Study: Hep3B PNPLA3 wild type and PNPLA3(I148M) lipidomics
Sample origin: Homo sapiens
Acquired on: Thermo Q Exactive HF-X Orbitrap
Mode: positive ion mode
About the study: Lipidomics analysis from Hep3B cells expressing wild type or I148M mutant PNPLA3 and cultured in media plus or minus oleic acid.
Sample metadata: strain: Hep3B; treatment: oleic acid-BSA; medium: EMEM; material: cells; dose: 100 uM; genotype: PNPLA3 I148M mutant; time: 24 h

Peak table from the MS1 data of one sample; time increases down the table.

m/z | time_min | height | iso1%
604.538 | 19.96 | 6.8e6 | -
214.474 | 19.96 | 3.3e6 | -
940.313 | 19.96 | 3.1e6 | -
957.404 | 19.96 | 2.9e6 | -
509.456 | 19.96 | 2.6e6 | -
237.196 | 19.96 | 2.2e6 | -
958.419 | 19.96 | 2.0e6 | -
989.828 | 19.96 | 1.9e6 | 71
968.882 | 19.96 | 1.7e6 | -
237.203 | 19.96 | 1.7e6 | -
658.595 | 19.96 | 1.6e6 | -
237.447 | 19.96 | 1.5e6 | -
814.697 | 19.96 | 1.5e6 | -
815.780 | 19.96 | 1.3e6 | -
701.583 | 19.96 | 1.3e6 | -
1827.538 | 19.97 | 7.2e6 | 129
1777.523 | 19.97 | 5.7e6 | 109
1678.492 | 19.97 | 4.0e6 | -
1791.538 | 19.97 | 3.7e6 | 138
953.812 | 19.97 | 2.8e6 | -
906.761 | 19.97 | 2.7e6 | -
230.943 | 19.97 | 1.7e6 | -
856.745 | 19.97 | 1.3e6 | -
943.715 | 19.99 | 5.4e6 | 72
1714.494 | 19.99 | 5.0e6 | 92
978.811 | 19.99 | 4.9e6 | 53
589.518 | 19.99 | 4.2e6 | 47
1475.067 | 19.99 | 2.9e6 | -
905.752 | 19.99 | 2.7e6 | -
1625.460 | 19.99 | 2.1e6 | 112
230.692 | 19.99 | 1.9e6 | -
917.798 | 19.99 | 1.6e6 | -
914.644 | 19.99 | 1.6e6 | -
861.823 | 19.99 | 1.5e6 | -
717.613 | 19.99 | 1.3e6 | -
384.326 | 19.99 | 1.2e6 | -
535.471 | 20.00 | 6.0e6 | 44
623.503 | 20.00 | 4.0e6 | 57
1689.489 | 20.00 | 4.0e6 | 100
1663.474 | 20.00 | 2.8e6 | 92
1653.481 | 20.00 | 2.5e6 | -
890.780 | 20.00 | 2.4e6 | 69
700.606 | 20.00 | 2.1e6 | -
855.684 | 20.00 | 2.0e6 | -
496.421 | 20.00 | 1.5e6 | -
644.493 | 20.00 | 1.3e6 | -
579.525 | 20.00 | 1.2e6 | -
815.699 | 20.00 | 1.1e6 | -
563.503 | 20.02 | 7.0e6 | 52
839.710 | 20.02 | 6.8e6 | 55
865.725 | 20.02 | 5.2e6 | -
901.726 | 20.02 | 4.9e6 | 75
551.503 | 20.02 | 4.8e6 | 40
917.699 | 20.02 | 2.7e6 | -
537.487 | 20.02 | 2.6e6 | -
663.453 | 20.02 | 2.1e6 | -
829.667 | 20.02 | 1.3e6 | -
867.731 | 20.02 | 1.2e6 | -
703.626 | 20.03 | 6.0e6 | -
962.816 | 20.03 | 4.2e6 | 92
665.598 | 20.03 | 4.1e6 | -
916.792 | 20.03 | 3.5e6 | -
813.693 | 20.03 | 3.5e6 | -
601.519 | 20.03 | 3.0e6 | -
1476.070 | 20.03 | 2.5e6 | -
881.700 | 20.03 | 2.1e6 | 46
760.583 | 20.03 | 1.7e6 | -
556.442 | 20.03 | 1.3e6 | -
468.389 | 20.03 | 8.1e5 | -
851.709 | 20.05 | 4.4e6 | -
699.603 | 20.05 | 3.0e6 | -
729.657 | 20.05 | 1.7e6 | -
867.683 | 20.05 | 1.7e6 | -
864.782 | 20.05 | 1.3e6 | -
866.728 | 20.06 | 4.3e6 | -
891.741 | 20.06 | 3.9e6 | 53
587.503 | 20.06 | 1.9e6 | -
920.717 | 20.06 | 1.5e6 | -
942.812 | 20.06 | 1.3e6 | -
907.722 | 20.06 | 9.6e5 | -
890.962 | 20.06 | 9.3e5 | -
1006.841 | 20.08 | 3.0e6 | 89
537.535 | 20.08 | 9.9e5 | -
971.745 | 20.09 | 4.1e6 | 69
916.637 | 20.09 | 3.0e6 | -
1794.555 | 20.09 | 2.1e6 | 80
934.095 | 20.09 | 1.9e6 | -
707.606 | 20.09 | 1.1e6 | -
759.673 | 20.09 | 9.9e5 | -
980.825 | 20.11 | 7.6e6 | 60
1769.546 | 20.11 | 2.9e6 | -
965.829 | 20.11 | 2.9e6 | -
917.623 | 20.11 | 1.8e6 | -
231.447 | 20.11 | 1.4e6 | -
1820.573 | 20.11 | 9.7e5 | -
282.279 | 20.11 | 9.0e5 | -
966.846 | 20.12 | 4.7e6 | -
950.727 | 20.12 | 2.7e6 | -
933.079 | 20.12 | 2.4e6 | -
1863.541 | 20.12 | 1.4e6 | -
1883.600 | 20.14 | 2.9e6 | 158
1836.533 | 20.14 | 2.5e6 | 134
231.196 | 20.14 | 2.2e6 | -
231.453 | 20.14 | 1.5e6 | -
438.378 | 20.14 | 9.4e5 | -
651.534 | 20.15 | 7.7e6 | 36
907.774 | 20.15 | 6.0e6 | 49
919.714 | 20.15 | 3.3e6 | -
933.790 | 20.15 | 2.8e6 | 83
231.203 | 20.15 | 1.9e6 | -
237.700 | 20.15 | 1.6e6 | -
600.467 | 20.15 | 1.4e6 | -
881.753 | 20.17 | 5.4e6 | 60
599.503 | 20.17 | 5.2e6 | -
1703.505 | 20.18 | 4.8e6 | 113
214.470 | 20.21 | 7.1e6 | -
1635.523 | 20.23 | 7.3e6 | -
212.188 | 20.23 | 3.1e6 | -
874.300 | 20.23 | 2.7e6 | -
218.943 | 20.24 | 3.0e6 | -
302.789 | 20.24 | 2.8e6 | -
856.048 | 20.26 | 6.6e6 | -
841.583 | 20.26 | 6.4e6 | 57
868.259 | 20.26 | 5.6e6 | -
883.416 | 20.26 | 5.4e6 | -
827.710 | 20.26 | 5.2e6 | -
875.867 | 20.26 | 5.0e6 | -
857.759 | 20.26 | 4.5e6 | -
857.062 | 20.26 | 4.4e6 | -
218.698 | 20.26 | 4.1e6 | -
218.692 | 20.26 | 3.8e6 | -
831.741 | 20.26 | 3.6e6 | 59
218.949 | 20.26 | 2.7e6 | -
212.445 | 20.26 | 2.6e6 | -
212.439 | 20.26 | 2.5e6 | -
1601.457 | 20.27 | 7.4e6 | 96
212.194 | 20.27 | 2.5e6 | -
302.793 | 20.27 | 2.3e6 | -
1685.465 | 20.32 | 3.8e6 | -
1737.497 | 20.32 | 3.3e6 | -
908.759 | 20.32 | 2.5e6 | -
1781.554 | 20.32 | 2.5e6 | -
225.196 | 20.32 | 2.0e6 | -
225.202 | 20.32 | 1.7e6 | -
1807.570 | 20.33 | 3.3e6 | 121
1710.479 | 20.33 | 3.3e6 | -
828.712 | 20.33 | 3.1e6 | -
1762.508 | 20.33 | 2.6e6 | 114
895.715 | 20.35 | 4.1e6 | 74
916.828 | 20.35 | 2.7e6 | -
869.699 | 20.35 | 2.4e6 | -
1693.521 | 20.36 | 6.5e6 | 105
860.767 | 20.36 | 4.0e6 | 65
931.815 | 20.36 | 3.2e6 | -
907.763 | 20.36 | 3.0e6 | -
668.616 | 20.36 | 2.5e6 | -
855.734 | 20.36 | 2.3e6 | -
1667.507 | 20.36 | 2.1e6 | 95
723.600 | 20.38 | 3.1e6 | 54
1814.540 | 20.38 | 1.2e6 | -
879.787 | 20.38 | 1.1e6 | -
1835.597 | 20.39 | 6.2e6 | 127
909.788 | 20.39 | 4.7e6 | 68
745.656 | 20.39 | 4.5e6 | -
665.654 | 20.39 | 4.1e6 | -
927.929 | 20.39 | 3.3e6 | -
1026.845 | 20.39 | 3.3e6 | -
663.453 | 20.39 | 2.1e6 | -
704.628 | 20.39 | 1.5e6 | -
231.951 | 20.39 | 1.3e6 | -
956.825 | 20.41 | 5.2e6 | 85
921.730 | 20.41 | 5.2e6 | 66
982.839 | 20.41 | 4.6e6 | -
947.743 | 20.41 | 4.0e6 | -
883.774 | 20.41 | 3.3e6 | 77
1788.528 | 20.41 | 2.0e6 | 120
942.844 | 20.42 | 2.6e6 | -
729.656 | 20.42 | 2.1e6 | -
496.420 | 20.42 | 1.4e6 | -
1719.537 | 20.44 | 7.1e6 | 127
944.825 | 20.44 | 5.7e6 | 77
909.730 | 20.44 | 3.8e6 | 71
658.595 | 20.44 | 1.7e6 | -
1774.583 | 20.45 | 4.1e6 | 44
628.499 | 20.45 | 1.2e6 | -
1821.586 | 20.47 | 3.7e6 | 89
1712.492 | 20.47 | 2.8e6 | 122
1738.508 | 20.47 | 2.7e6 | 128
215.692 | 20.47 | 1.7e6 | -
222.202 | 20.47 | 1.5e6 | -
918.810 | 20.48 | 6.3e6 | 67
855.423 | 20.48 | 2.1e6 | -
215.698 | 20.48 | 1.6e6 | -
222.196 | 20.48 | 1.6e6 | -
215.949 | 20.48 | 1.3e6 | -
863.262 | 20.48 | 1.2e6 | -
215.944 | 20.48 | 1.2e6 | -
1802.540 | 20.48 | 1.2e6 | -
883.714 | 20.50 | 4.6e6 | 53
1795.572 | 20.50 | 3.3e6 | 151
1687.478 | 20.50 | 1.8e6 | -
870.244 | 20.50 | 1.7e6 | -
1778.532 | 20.50 | 1.4e6 | -
984.878 | 20.51 | 6.9e6 | -
591.531 | 20.51 | 4.3e6 | -
746.659 | 20.51 | 3.2e6 | -
1769.550 | 20.51 | 2.5e6 | -
274.274 | 20.51 | 2.5e6 | -
683.656 | 20.51 | 2.2e6 | -
725.688 | 20.51 | 2.1e6 | -
893.803 | 20.51 | 1.7e6 | -
1751.512 | 20.51 | 1.6e6 | -
540.446 | 20.51 | 1.5e6 | -
760.581 | 20.51 | 1.2e6 | -
290.268 | 20.51 | 8.2e5 | -
931.772 | 20.53 | 6.9e6 | 57
930.833 | 20.53 | 4.3e6 | -
955.777 | 20.53 | 2.9e6 | 70
990.849 | 20.53 | 1.7e6 | -
1824.602 | 20.54 | 5.6e6 | 88
815.708 | 20.54 | 3.3e6 | -
718.646 | 20.54 | 2.7e6 | -
482.405 | 20.54 | 1.6e6 | -
759.672 | 20.54 | 1.4e6 | -
438.378 | 20.54 | 1.1e6 | -
969.962 | 20.56 | 4.7e6 | -
665.597 | 20.56 | 4.2e6 | -
988.876 | 20.56 | 3.6e6 | -
1885.614 | 20.56 | 1.9e6 | 91
615.535 | 20.56 | 1.6e6 | -
992.863 | 20.56 | 1.2e6 | -
352.245 | 20.56 | 9.2e5 | -
999.777 | 20.57 | 6.7e6 | 75
962.825 | 20.57 | 4.6e6 | -
1849.616 | 20.57 | 4.2e6 | 98
1020.890 | 20.57 | 3.0e6 | 82
985.881 | 20.57 | 2.5e6 | -
244.707 | 20.57 | 1.9e6 | -
700.606 | 20.57 | 1.8e6 | -
704.628 | 20.57 | 1.3e6 | -
452.394 | 20.57 | 9.1e5 | -
944.294 | 20.59 | 2.6e6 | -
961.488 | 20.59 | 2.3e6 | 255
244.714 | 20.59 | 1.9e6 | -
963.906 | 20.59 | 1.7e6 | -
512.415 | 20.59 | 1.1e6 | -
1008.857 | 20.60 | 6.2e6 | 78
973.762 | 20.60 | 5.4e6 | 67
935.805 | 20.60 | 4.8e6 | -
687.630 | 20.60 | 3.0e6 | -
238.211 | 20.60 | 1.7e6 | -
238.454 | 20.60 | 1.6e6 | -
653.550 | 20.62 | 6.6e6 | 50
1861.616 | 20.62 | 4.9e6 | 113
667.612 | 20.62 | 4.5e6 | -
994.874 | 20.62 | 2.8e6 | -
238.203 | 20.62 | 1.9e6 | -
931.773 | 20.63 | 7.7e6 | 67
657.592 | 20.63 | 3.6e6 | -
824.768 | 20.65 | 5.9e6 | -
923.745 | 20.65 | 5.8e6 | -
966.848 | 20.65 | 3.2e6 | -
886.793 | 20.68 | 5.2e6 | -
225.706 | 20.68 | 4.8e6 | -
885.790 | 20.68 | 4.1e6 | -
896.914 | 20.68 | 3.0e6 | -
903.305 | 20.69 | 7.5e6 | -
225.700 | 20.69 | 5.6e6 | -
1785.583 | 20.69 | 4.9e6 | 110
902.301 | 20.69 | 4.0e6 | -
225.951 | 20.69 | 3.5e6 | -
225.957 | 20.69 | 3.2e6 | -
302.789 | 20.69 | 2.3e6 | -
214.472 | 20.72 | 7.2e6 | -
877.275 | 20.72 | 3.2e6 | -
870.248 | 20.74 | 6.8e6 | -
885.459 | 20.74 | 6.5e6 | -
219.202 | 20.74 | 3.4e6 | -
214.469 | 20.75 | 4.9e6 | -
932.833 | 20.75 | 4.4e6 | -
219.196 | 20.75 | 3.3e6 | -
212.692 | 20.75 | 2.5e6 | -
843.572 | 20.77 | 4.6e6 | 70
858.090 | 20.77 | 4.5e6 | -
1741.526 | 20.77 | 3.1e6 | -
575.503 | 20.79 | 6.7e6 | 42
1715.512 | 20.79 | 4.3e6 | -
302.789 | 20.79 | 2.7e6 | -
629.550 | 20.80 | 4.8e6 | 54
523.472 | 20.80 | 4.3e6 | -
1688.495 | 20.80 | 2.6e6 | 126
992.864 | 20.81 | 3.8e6 | 70
914.817 | 20.83 | 7.4e6 | 66
1815.625 | 20.83 | 6.2e6 | -
601.519 | 20.83 | 5.1e6 | 52
1697.555 | 20.83 | 5.0e6 | 109
580.538 | 20.83 | 4.5e6 | -
606.553 | 20.83 | 3.5e6 | -
1775.601 | 20.84 | 6.3e6 | 114
1723.569 | 20.84 | 4.5e6 | 108
958.842 | 20.84 | 3.6e6 | 73
933.833 | 20.84 | 1.9e6 | -
923.744 | 20.86 | 3.1e6 | -
897.731 | 20.86 | 2.0e6 | -
963.904 | 20.86 | 1.9e6 | 56
704.630 | 20.86 | 1.6e6 | -
926.817 | 20.87 | 7.6e6 | -
1839.634 | 20.87 | 3.4e6 | 161
1865.646 | 20.87 | 2.5e6 | 133
655.566 | 20.87 | 2.2e6 | -
937.817 | 20.87 | 1.7e6 | -
717.613 | 20.87 | 1.4e6 | -
665.598 | 20.89 | 4.3e6 | -
1036.890 | 20.89 | 2.5e6 | 94
1891.663 | 20.89 | 2.4e6 | 125
1918.682 | 20.89 | 1.9e6 | -
614.483 | 20.89 | 1.7e6 | -
701.583 | 20.89 | 1.2e6 | -
933.787 | 20.90 | 7.1e6 | 63
862.784 | 20.90 | 5.5e6 | 68
959.801 | 20.90 | 5.2e6 | 64
973.861 | 20.90 | 3.7e6 | -
1879.663 | 20.90 | 3.7e6 | 138
681.581 | 20.90 | 3.7e6 | 60
699.602 | 20.90 | 2.9e6 | -
1001.794 | 20.90 | 2.8e6 | 67
949.760 | 20.90 | 2.4e6 | -
570.457 | 20.90 | 1.7e6 | -
438.378 | 20.90 | 1.2e6 | -
627.534 | 20.90 | 1.2e6 | -
1827.630 | 20.92 | 6.5e6 | 114
1816.632 | 20.92 | 6.1e6 | 69
1853.647 | 20.92 | 5.3e6 | 105
690.618 | 20.92 | 4.6e6 | -
972.856 | 20.92 | 3.2e6 | -
937.761 | 20.92 | 3.0e6 | 70
526.431 | 20.92 | 1.7e6 | -
975.775 | 20.92 | 1.5e6 | -
874.787 | 20.92 | 1.4e6 | -
669.624 | 20.92 | 9.6e5 | -
246.101 | 20.92 | 8.8e5 | -
1801.617 | 20.93 | 6.4e6 | 136
338.341 | 20.93 | 9.7e5 | -
657.593 | 20.95 | 3.6e6 | -
384.325 | 20.95 | 1.1e6 | -
914.816 | 20.96 | 6.3e6 | 85
911.746 | 20.96 | 5.6e6 | 59
891.716 | 20.96 | 3.5e6 | -
891.901 | 20.96 | 3.2e6 | -
1768.559 | 20.96 | 2.3e6 | -
222.700 | 20.96 | 2.0e6 | -
589.518 | 20.96 | 1.9e6 | -
217.104 | 20.96 | 1.3e6 | -
222.951 | 20.96 | 1.1e6 | -
703.654 | 20.96 | 1.1e6 | -
352.245 | 20.96 | 1.0e6 | -
834.791 | 20.96 | 8.9e5 | -
680.481 | 20.96 | 8.7e5 | -
222.827 | 20.96 | 7.8e5 | -
683.608 | 20.98 | 4.1e6 | -
563.503 | 20.98 | 2.9e6 | 46
1742.540 | 20.98 | 2.5e6 | 111
512.415 | 20.98 | 9.9e5 | -
885.731 | 20.99 | 5.4e6 | 58
663.453 | 20.99 | 3.1e6 | -
898.636 | 20.99 | 2.5e6 | -
883.098 | 20.99 | 2.4e6 | -
1563.399 | 20.99 | 2.3e6 | 90
683.657 | 20.99 | 2.2e6 | -
1717.528 | 20.99 | 1.9e6 | -
899.654 | 20.99 | 1.7e6 | -
967.878 | 20.99 | 1.6e6 | -
884.087 | 20.99 | 1.5e6 | -
216.196 | 20.99 | 1.4e6 | -
496.420 | 20.99 | 1.1e6 | -
875.793 | 20.99 | 1.1e6 | -
290.269 | 20.99 | 6.8e5 | -
716.632 | 21.01 | 5.0e6 | 50
872.277 | 21.01 | 3.1e6 | -
718.644 | 21.01 | 2.4e6 | -
730.660 | 21.01 | 1.6e6 | -
989.853 | 21.01 | 1.5e6 | -
1011.833 | 21.02 | 6.6e6 | 72
1685.551 | 21.02 | 4.4e6 | 85
666.600 | 21.02 | 1.8e6 | -
707.600 | 21.02 | 1.8e6 | 44
482.405 | 21.02 | 1.6e6 | -
933.788 | 21.04 | 4.9e6 | -
894.809 | 21.04 | 3.1e6 | 69
1027.808 | 21.04 | 2.6e6 | 67
859.715 | 21.04 | 2.5e6 | -
1062.903 | 21.04 | 2.4e6 | 63
1051.913 | 21.04 | 1.5e6 | -
1918.680 | 21.04 | 1.4e6 | -
630.617 | 21.04 | 1.4e6 | -
540.447 | 21.04 | 1.2e6 | -
580.537 | 21.04 | 1.1e6 | -
282.279 | 21.04 | 9.1e5 | -
700.606 | 21.05 | 1.3e6 | -
723.601 | 21.06 | 4.2e6 | 52
